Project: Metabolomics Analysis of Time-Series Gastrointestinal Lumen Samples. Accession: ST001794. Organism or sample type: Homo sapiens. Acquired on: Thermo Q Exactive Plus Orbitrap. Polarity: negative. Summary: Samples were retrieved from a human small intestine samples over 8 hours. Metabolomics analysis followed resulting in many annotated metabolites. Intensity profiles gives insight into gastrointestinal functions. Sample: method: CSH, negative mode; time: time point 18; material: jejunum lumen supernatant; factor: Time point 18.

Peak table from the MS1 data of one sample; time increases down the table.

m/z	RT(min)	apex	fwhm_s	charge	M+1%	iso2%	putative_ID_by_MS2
212.083	1.61	1.8e6	7	-	-	-
212.013	1.63	7.9e5	2	-	-	-
212.019	1.65	1.3e6	6	1	9	-
154.946	1.66	2.5e6	6	-	-	-
313.216	1.67	3.3e6	3	1	24	3
337.214	1.67	9.9e5	3	1	18	29
361.258	1.67	4.6e6	3	1	22	3
253.216	1.68	1.3e7	6	1	18	2
141.015	1.72	4.0e6	3	-	-	-
208.933	1.74	1.5e6	20	-	-	-
154.946	1.75	2.9e6	8	-	-	-
568.360	1.77	6.4e6	3	1	29	7
212.064	1.77	2.1e6	3	-	-	-
241.216	1.77	1.8e6	4	1	17	-
212.015	1.77	1.3e6	2	-	-	-
212.130	1.79	1.4e6	15	-	-	-
212.020	1.79	9.6e5	5	-	-	-
303.231	1.80	1.6e8	3	1	22	2
399.219	1.80	2.0e6	3	1	23	84
339.208	1.80	9.9e5	3	1	27	32
607.471	1.80	9.8e5	3	1	42	-
385.234	1.81	3.3e6	4	1	23	2
477.196	1.81	1.5e6	4	1	31	23
403.210	1.81	8.4e5	3	1	23	-
361.190	1.81	7.9e5	3	1	21	29
629.453	1.81	7.7e5	3	1	38	-	C40H62NaO4-
141.015	1.85	4.5e6	6	-	-	-
212.133	1.88	1.0e6	6	-	-	-
241.216	1.89	4.0e6	3	1	17	-
212.064	1.91	1.3e6	6	-	-	-
347.219	1.92	8.6e5	4	1	11	-
279.232	1.92	2.8e8	3	1	19	2
375.219	1.92	5.1e6	3	1	22	89
361.234	1.92	5.1e6	4	1	22	-
559.471	1.92	2.9e6	2	1	32	8
379.210	1.92	1.4e6	3	1	23	-
581.453	1.92	1.3e6	3	1	49	-	C36H62NaO4-
301.216	1.92	1.2e6	4	-	-	-
212.014	1.92	1.1e6	4	-	-	-
453.196	1.93	1.2e6	4	1	25	31
141.015	2.00	4.2e6	9	-	-	-
329.247	2.00	5.4e6	3	1	26	3
212.127	2.03	9.3e5	3	-	-	-
141.015	2.05	4.4e6	9	-	-	-
413.289	2.08	2.9e6	3	1	25	-
389.245	2.08	1.3e6	3	1	27	30
212.069	2.09	2.5e6	6	-	-	-
267.232	2.10	2.3e6	4	1	19	-
212.127	2.11	1.0e6	3	-	-	-
232.923	2.16	1.4e6	24	-	-	-
172.956	2.17	4.6e6	67	-	-	-	C7H3Cl2O-
582.375	2.19	1.1e7	3	1	28	5	LPC 18:0, C26H54NO7P [M+CH3COO]-
154.946	2.19	3.1e6	12	-	-	-
212.129	2.19	1.3e6	14	1	10	-
568.360	2.19	8.3e5	3	1	26	-
212.083	2.19	2.5e6	5	-	-	-
413.289	2.19	9.7e5	4	1	30	-
305.247	2.22	2.2e7	3	1	21	2
480.307	2.22	8.4e5	3	1	25	-
212.133	2.23	1.1e6	3	-	-	-
141.015	2.28	4.5e6	7	-	-	-
154.946	2.30	2.5e6	7	-	-	-
340.253	2.32	8.2e5	3	-	-	-
354.238	2.32	7.3e5	3	-	-	-
258.250	2.33	3.5e7	3	1	16	1
212.016	2.33	1.3e6	7	-	-	-
429.196	2.34	8.6e5	5	1	32	23
255.232	2.34	2.8e8	3	1	18	2
351.219	2.34	5.6e6	3	1	19	70
511.471	2.34	3.2e6	3	1	37	4	C32H63O4-
419.238	2.34	8.6e5	3	1	10	-
337.235	2.35	6.3e6	3	1	22	2
355.211	2.35	1.5e6	3	1	19	-
533.453	2.35	1.5e6	3	1	31	-	C32H62NaO4-
323.219	2.35	9.4e5	3	1	26	-
587.506	2.35	8.5e5	3	1	54	-
212.133	2.36	1.2e6	3	-	-	-
212.020	2.36	1.1e6	4	-	-	-
305.247	2.37	1.8e6	3	1	26	-
154.946	2.39	2.6e6	3	-	-	-
154.946	2.42	2.6e6	3	-	-	-
212.128	2.45	1.3e6	7	-	-	-
141.015	2.47	4.6e6	10	1	6	1
154.946	2.47	2.4e6	5	-	-	-
389.289	2.52	1.3e7	3	1	24	-
365.245	2.52	4.0e6	3	1	19	-
375.274	2.52	1.2e6	3	1	28	-
611.523	2.54	1.3e6	2	1	37	-
212.132	2.55	1.4e6	5	-	-	-
331.263	2.55	1.8e6	3	1	25	-
212.018	2.55	1.3e6	8	-	-	-
339.205	2.55	7.7e5	5	-	-	-
281.247	2.56	6.5e8	3	1	20	2
563.502	2.56	1.5e7	3	1	44	10	C36H67O4-
363.250	2.56	1.2e7	3	1	21	3
377.235	2.56	1.1e7	4	1	24	79
585.484	2.56	5.7e6	3	1	39	11
613.521	2.56	2.2e6	3	1	43	-
381.226	2.56	2.2e6	4	1	24	-
349.235	2.56	1.8e6	3	1	23	-
